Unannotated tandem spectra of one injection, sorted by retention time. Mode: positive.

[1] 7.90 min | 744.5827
744.5768(1000)
603.5361(156)
629.5516(56)
640.4860(52)
184.0703(36)
339.2905(32)
727.5275(26)
325.2691(23)
353.3006(23)
100.1119(18)
406.3062(17)
367.3296(17)
381.3257(17)
313.2825(16)
311.2547(16)
367.3116(16)
378.2726(15)
640.5139(14)
420.3138(14)
603.5883(14)
551.5029(13)
364.2542(13)
603.5769(13)
339.3112(13)
420.3312(12)
406.3211(12)
573.4286(11)
727.5045(9)

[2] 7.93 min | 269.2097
269.2081(1000)
251.1965(377)
186.9936(193)
215.1819(143)
252.1902(138)
251.9746(129)
121.0993(119)
107.0884(108)
251.2358(86)
173.1317(86)
233.2002(83)
139.0726(70)
205.1947(70)
153.1112(67)
223.1954(65)
209.0792(63)
117.0961(59)
143.1584(52)
135.0760(50)
135.1214(50)
233.1844(50)
191.1808(45)
127.0898(37)
252.1606(34)
101.1037(33)
227.0622(33)
210.1561(31)
79.0614(29)

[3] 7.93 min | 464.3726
464.3682(1000)
74.0979(826)
429.3712(193)
447.1083(127)
343.0083(71)
431.0797(57)
447.3378(46)
88.1091(31)
342.0141(30)
149.0244(20)
447.4091(17)
102.1281(17)
223.0647(16)
88.1162(15)
171.1385(14)
447.3516(12)

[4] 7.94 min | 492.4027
102.1283(1000)
492.4002(992)
363.1697(481)
475.2943(427)
307.1124(318)
419.2279(241)
475.3954(88)
101.1126(64)
475.4446(58)
60.0890(57)
149.0213(57)
88.1147(57)
391.2861(53)
251.0385(43)
349.1756(25)
113.1356(21)
100.1082(10)

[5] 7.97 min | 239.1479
163.0736(1000)
105.0339(514)
155.0445(288)
197.1308(284)
197.0885(251)
170.0818(247)
155.0758(235)
127.0524(178)
154.0832(169)
110.0293(132)
152.0681(117)
77.0406(111)
139.0428(99)
133.0851(97)
222.1037(94)
222.1647(94)
122.1063(93)
59.0577(81)
59.0508(73)
221.1508(62)
221.1676(62)
169.0972(55)
93.0695(41)
89.0642(40)
88.1130(39)
84.0474(39)
112.0515(22)

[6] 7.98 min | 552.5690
552.5718(1000)
268.2992(352)
534.5575(320)
534.5285(224)
264.2696(168)
284.2989(94)
535.5178(63)
286.3009(31)
535.5517(21)
286.3161(19)
516.5051(18)
534.5933(16)
282.2741(15)
550.8705(11)
133.1046(10)
494.4438(10)

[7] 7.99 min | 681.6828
664.4517(1000)
681.6746(500)
608.3943(221)
552.3254(116)
88.1138(94)
59.0645(87)
496.2609(59)
576.5671(58)
440.2032(45)
495.2629(41)
607.3854(40)
551.3222(38)
439.2025(32)
566.5359(29)
594.5825(25)
558.5585(24)
496.2802(20)
664.5406(20)
236.2343(16)
662.3076(13)
602.5910(13)
60.0682(13)

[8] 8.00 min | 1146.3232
1146.3248(1000)
371.1027(129)
355.0696(103)
429.0864(97)
445.1222(91)
1111.2867(44)
651.1345(38)
503.0996(29)
341.0141(27)
281.0499(24)
1111.3373(18)
577.1152(16)
519.1412(15)
1095.2369(14)
563.5085(12)
832.6785(11)
832.6498(11)
593.1387(10)
266.9984(9)
503.1253(9)
297.0767(8)
221.0864(8)
369.1305(8)
295.1013(6)
1111.2444(5)

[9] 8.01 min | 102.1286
102.1292(1000)
60.0485(472)
60.0849(198)
58.0691(154)
74.0986(114)
72.0839(29)
57.0743(15)
84.0829(10)
61.0686(7)

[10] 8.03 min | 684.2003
684.1971(1000)
429.0833(235)
341.0172(133)
355.0666(98)
221.0831(29)
281.0490(27)
207.0308(13)
266.9999(13)
295.1064(12)
400.9881(9)
563.0696(8)
489.0378(7)
147.0618(6)
326.9620(6)
474.9998(5)

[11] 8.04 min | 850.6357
709.6017(1000)
791.5862(833)
645.6057(106)
184.0715(96)
667.6099(50)
790.5086(48)
833.6926(38)

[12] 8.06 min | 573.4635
573.4640(1000)
59.0638(250)
556.5178(22)

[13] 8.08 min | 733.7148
733.7149(1000)
628.5992(265)
88.1131(239)
313.2762(138)
646.6188(115)
592.5743(114)
314.2773(96)
421.3262(89)
420.3234(74)
342.3121(57)
341.3056(47)
184.0727(43)
393.2917(31)
264.2676(25)
392.2911(23)
370.3409(22)
610.5987(22)
262.2538(20)
369.3371(20)
285.2413(19)
365.2699(14)
185.0775(13)
335.3305(13)
336.3290(12)
465.3237(10)
272.1031(10)
731.3693(10)
715.5983(10)

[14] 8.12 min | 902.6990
902.6981(1000)
844.6764(710)
815.6957(345)
184.0721(160)
761.6379(27)
843.6143(15)
717.6586(7)

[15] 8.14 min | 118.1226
86.0987(1000)
118.1236(947)
72.0842(185)
58.0682(159)
101.1224(118)
100.1135(71)
74.0623(42)
59.0755(18)
60.0490(17)
75.1044(16)
100.0456(10)

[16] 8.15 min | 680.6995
680.6973(1000)
663.4503(179)
593.5933(148)
88.1133(147)
607.3854(40)
551.3276(32)
495.2662(23)
327.3346(13)
309.3221(12)
310.3092(11)
59.0635(9)
678.5247(7)

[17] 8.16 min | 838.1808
778.6030(1000)
654.6143(625)
779.6101(385)
838.1763(314)
655.6176(158)
653.5519(27)
834.9905(26)

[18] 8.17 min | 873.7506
815.6956(1000)
184.0731(140)
688.6281(67)
786.6281(12)

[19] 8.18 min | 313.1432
149.0235(1000)
91.0564(626)
313.1433(381)
205.0844(313)
296.1995(88)
296.2396(63)
278.2163(61)
65.0435(60)
59.0645(58)
239.0782(45)
296.2520(42)
239.0619(34)
277.2188(33)
121.0284(32)
271.1706(32)
212.1337(32)
226.9834(29)
212.1515(28)
296.1804(25)
295.2605(25)
149.1315(24)
126.1012(22)
212.0991(21)
296.1694(17)
105.0353(15)
127.0826(11)

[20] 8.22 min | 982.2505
982.2513(1000)
371.1021(162)
355.0673(133)
445.1179(107)
429.0857(64)
341.0135(52)
519.1335(41)
281.0473(38)
297.0780(16)
266.9956(13)
503.1038(10)
922.5727(9)
921.5741(7)
223.0617(5)

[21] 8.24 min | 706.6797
706.6747(1000)
59.0644(139)
184.0729(38)
648.6358(16)
591.5178(15)
565.5663(9)
630.6298(9)
704.4207(9)

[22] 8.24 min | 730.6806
730.6787(1000)
59.0646(50)
339.2907(37)
392.2828(33)
392.2940(24)
589.5571(18)
654.5920(17)
184.0745(16)
264.2658(15)
562.1841(14)
677.6310(14)
632.6312(10)
462.2916(9)
712.5955(7)
670.5513(7)
589.5417(7)

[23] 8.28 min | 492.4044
102.1287(1000)
492.3990(594)
363.1732(239)
475.2924(191)
475.3084(75)
419.2277(68)
475.4066(65)
307.0984(49)
307.1135(36)
251.0452(36)
88.1171(34)
419.2418(33)
149.0188(29)
391.3032(24)
74.1014(23)
100.1149(23)
209.1025(13)
279.1513(10)

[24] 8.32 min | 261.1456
98.9751(1000)
158.9938(561)
140.0036(351)
99.9781(350)
141.0057(292)
160.0009(240)
159.0280(162)
59.0634(156)
244.1414(134)
200.0585(121)
244.1227(100)
243.1511(100)
208.0999(93)
102.1304(87)
180.1472(86)
220.0669(64)
160.0343(54)
95.0833(42)
226.1562(32)

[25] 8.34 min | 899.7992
899.7946(1000)
794.6832(333)
812.6953(237)
714.6430(136)
632.6367(116)
650.6349(45)
88.1121(38)
614.6238(30)
264.2628(29)
856.5891(21)
812.6273(20)
839.6987(15)
671.6085(11)
671.6356(11)
865.5850(11)
184.0700(11)
758.6036(11)
758.6198(9)
619.5244(8)
823.7142(7)
602.6040(6)
282.2782(6)
854.7337(5)
798.6276(5)

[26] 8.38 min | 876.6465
876.6459(1000)
735.6272(222)
691.6460(156)
833.6035(25)
817.5945(20)
690.6440(19)
817.6226(18)
690.6107(17)
689.6429(14)
630.6143(11)
789.6029(9)
671.6339(8)
756.4771(7)
816.5416(5)
789.4621(5)
734.6250(5)

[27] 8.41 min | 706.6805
706.6777(1000)
59.0643(305)
630.6158(114)
648.6243(27)
264.2685(23)
704.4189(14)
612.6074(10)

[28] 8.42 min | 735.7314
735.7296(1000)
88.1141(353)
630.6158(317)
648.6251(144)
264.2682(50)
612.6075(27)
282.2798(9)

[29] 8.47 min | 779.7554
132.1385(1000)
779.7575(977)
744.6229(257)
762.6151(92)
474.3382(37)
714.5812(34)
221.0479(33)
462.3065(31)
474.3219(28)
726.6122(26)
719.5247(26)
387.2976(25)
461.2862(21)
86.0977(19)
606.5475(18)
489.3285(18)
132.1163(16)
743.4387(13)
697.6371(13)
237.0462(12)
491.3239(11)
490.3327(11)

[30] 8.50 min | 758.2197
758.2181(1000)
281.0503(135)
503.1060(117)
429.0868(79)
341.0150(64)
355.0687(45)
415.0368(41)
221.0834(26)
147.0653(13)
207.0312(10)
326.9648(9)
295.1006(8)
266.9965(6)
741.1956(5)

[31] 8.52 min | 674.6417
656.6317(1000)
674.6363(604)
264.2688(176)
638.6190(95)
657.5763(72)
262.2520(69)
290.2842(59)
282.2781(36)
626.6262(18)
387.2898(16)
252.2702(12)

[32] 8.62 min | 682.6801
682.6788(1000)
665.4614(211)
59.0656(95)
619.6221(88)
609.3954(60)
553.3337(56)
637.6273(49)
624.6119(26)
264.2683(21)
609.3726(19)
601.5984(11)
497.2714(10)
369.3539(9)
606.6129(7)
496.2560(7)

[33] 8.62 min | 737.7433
737.7372(1000)
88.1139(141)
650.6376(120)
579.5252(62)
702.5952(61)
102.1270(56)
632.6332(41)
450.3017(37)
101.1050(28)
720.5717(27)
263.2682(26)
618.6179(25)
702.5559(23)
132.1420(19)
646.6407(18)
432.2732(18)
618.5962(18)
264.2644(16)
720.5080(15)
664.4739(15)
648.6018(15)
630.6016(14)
720.5970(12)
677.4687(11)
655.5306(11)
620.5955(11)
620.6412(11)
619.6219(11)

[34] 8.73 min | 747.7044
747.7065(1000)
606.5511(292)
184.0726(59)
59.0640(43)
632.5620(35)
630.6144(33)
605.5445(21)
380.3708(15)
351.3377(12)
352.3401(12)
687.4231(11)
648.6299(11)
379.3709(10)
730.5447(8)
262.2562(7)
185.0747(7)

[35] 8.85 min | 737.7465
737.7457(1000)
88.1138(433)
632.6315(385)
650.6417(165)
264.2683(63)
614.6211(30)
735.3878(8)
282.2788(8)
602.6169(8)
252.2678(6)

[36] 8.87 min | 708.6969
708.6911(1000)
59.0641(296)
632.6304(116)
650.6384(25)
706.4241(19)
264.2680(18)
614.6172(10)

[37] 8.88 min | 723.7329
723.7283(1000)
632.6289(557)
650.6384(224)
74.0990(140)
264.2665(94)
614.6203(40)
282.2766(18)
706.4989(16)
602.6347(14)
663.4435(10)
249.2497(8)
252.2628(7)
721.4131(7)
660.6514(6)
368.3810(6)
706.4754(6)
607.3913(6)

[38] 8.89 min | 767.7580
767.7531(1000)
118.1224(590)
632.6273(83)
709.3695(44)
650.6376(42)
264.2664(16)
101.1190(13)
117.1024(13)
614.6212(11)
86.0994(10)
626.5035(9)
750.5121(9)
118.0859(9)
59.0655(8)
652.5207(7)
632.5908(7)
634.6276(6)

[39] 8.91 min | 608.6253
590.6213(1000)
268.2996(765)
591.3579(410)
591.6221(224)
340.3565(189)
591.5715(124)
286.3121(100)
286.3046(35)
88.1121(29)

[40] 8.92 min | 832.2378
832.2358(1000)
355.0685(202)
281.0493(64)
184.0721(46)
503.1064(37)
429.0858(37)
221.0836(31)
341.0168(21)
415.0338(21)
577.1219(18)
815.2085(9)
266.9978(9)
295.1013(8)
489.0562(6)
400.9811(6)
207.0321(6)
147.0653(5)

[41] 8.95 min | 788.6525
788.6435(1000)
313.2733(176)
476.3840(164)
647.6313(78)
184.0726(43)
436.2823(17)
603.5331(16)
391.3941(13)
88.1140(11)
770.6215(7)
378.4070(6)
397.3631(5)
550.4172(5)

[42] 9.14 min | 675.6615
640.6244(1000)
360.3506(372)
675.6617(109)
658.6367(51)

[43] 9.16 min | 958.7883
900.7360(1000)
680.6193(227)
301.0742(123)
467.3664(70)
184.0743(53)
301.1405(50)
453.3494(47)
854.6141(46)
132.1373(40)
854.5828(36)
898.6281(28)
676.6616(28)
640.6490(27)
898.5845(26)
641.6316(25)
640.6251(25)
383.2386(22)
483.3719(20)
923.7666(19)
399.2470(19)
301.1629(18)
425.3527(18)
838.5953(17)
899.6530(17)
899.6942(16)
609.4595(15)
821.4557(15)
353.2260(15)

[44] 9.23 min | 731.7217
731.7214(1000)
74.0995(240)
714.6503(101)
184.0702(87)
601.5137(51)
575.5190(50)
696.6277(49)
666.4139(47)
575.4897(33)
714.6279(28)
339.2885(15)
340.2931(8)
713.5950(6)
74.0665(6)
576.5161(6)

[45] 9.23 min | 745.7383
745.7281(1000)
88.1132(372)
88.0771(69)
630.5427(18)
604.5450(17)
685.6216(6)
630.5727(6)

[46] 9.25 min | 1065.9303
391.2844(1000)
640.6275(638)
1065.9396(421)
675.6628(328)
149.0233(94)
279.1597(70)
408.3110(42)
261.1465(39)
658.6349(35)
360.3518(29)
978.8100(25)
978.7758(24)
167.0321(21)
1007.7919(13)
1048.8588(11)

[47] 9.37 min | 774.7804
774.7791(1000)
88.1133(145)
184.0734(31)
757.6758(15)
739.6528(15)
687.6700(13)
756.7346(12)
756.7034(11)
264.2682(8)
757.6436(8)
520.5109(7)
659.5892(5)
601.5121(5)

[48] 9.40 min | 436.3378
436.3407(1000)
391.2850(394)
149.0224(354)
419.3152(296)
279.1575(86)
167.0355(56)
293.1677(48)
275.1659(45)
383.3302(40)
88.1136(37)
113.1338(35)
401.2125(35)
365.3177(33)
127.1483(32)
419.2567(32)
353.2249(27)
401.2434(26)
401.3021(26)
419.2304(21)
418.2596(21)
419.3441(20)
419.3738(18)
74.0984(14)
71.0891(13)
401.3279(13)
373.3104(12)
57.0723(12)
121.0310(11)

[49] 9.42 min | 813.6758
796.6251(1000)
197.0799(814)
198.0832(196)
778.6193(112)
184.0717(78)
237.1101(69)
149.1314(50)
714.5477(45)
163.1480(42)
263.1273(39)
764.6002(38)
177.1621(37)
600.5558(34)
203.1773(34)
231.1010(32)
135.1171(30)
646.4946(30)
123.1173(30)
251.1269(30)
795.6770(29)
217.1931(28)
578.4282(28)
181.0842(26)
604.4454(25)
161.1322(25)
189.1612(25)
191.1777(24)
121.1011(23)

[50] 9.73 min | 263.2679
132.1378(1000)
263.2676(334)
86.0981(130)
143.0547(67)
146.1544(47)
203.1096(35)
203.0760(35)
114.1278(30)
90.0917(30)
104.9951(28)
101.0083(27)
83.0032(25)
101.9516(24)
142.9733(22)
192.1050(19)
143.0178(16)
162.0119(16)
133.1028(14)
98.9772(11)
245.0663(11)
101.9711(11)
115.1316(10)

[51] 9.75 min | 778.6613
778.6627(1000)
743.6196(837)
473.3270(189)
221.0462(131)
761.6276(115)
509.4539(89)
725.6155(84)
461.2939(62)
491.3377(50)
489.3227(36)
237.0437(34)
507.4336(29)
731.5762(25)
760.6475(22)
533.4565(21)
505.4262(20)
523.4786(19)
479.2915(19)
193.0153(18)
209.0100(18)
521.4569(16)
481.4245(15)
537.4759(14)
713.5727(13)
535.4652(12)
519.4349(12)
760.7474(12)
392.2927(11)

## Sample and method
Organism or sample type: Homo sapiens
Study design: Glioblastoma stem-like cells (GSC 8-11) were transduced with lentiviral shRNA against ACADM (two hairpins) or a scrambled control to see how lipid levels change when ACADM is knocked down. Each sample was split into four replicates for lipidomics.
Sample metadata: strain: GSC 8-11; genotype: scrambled shRNA control; material: cultured cells
Project: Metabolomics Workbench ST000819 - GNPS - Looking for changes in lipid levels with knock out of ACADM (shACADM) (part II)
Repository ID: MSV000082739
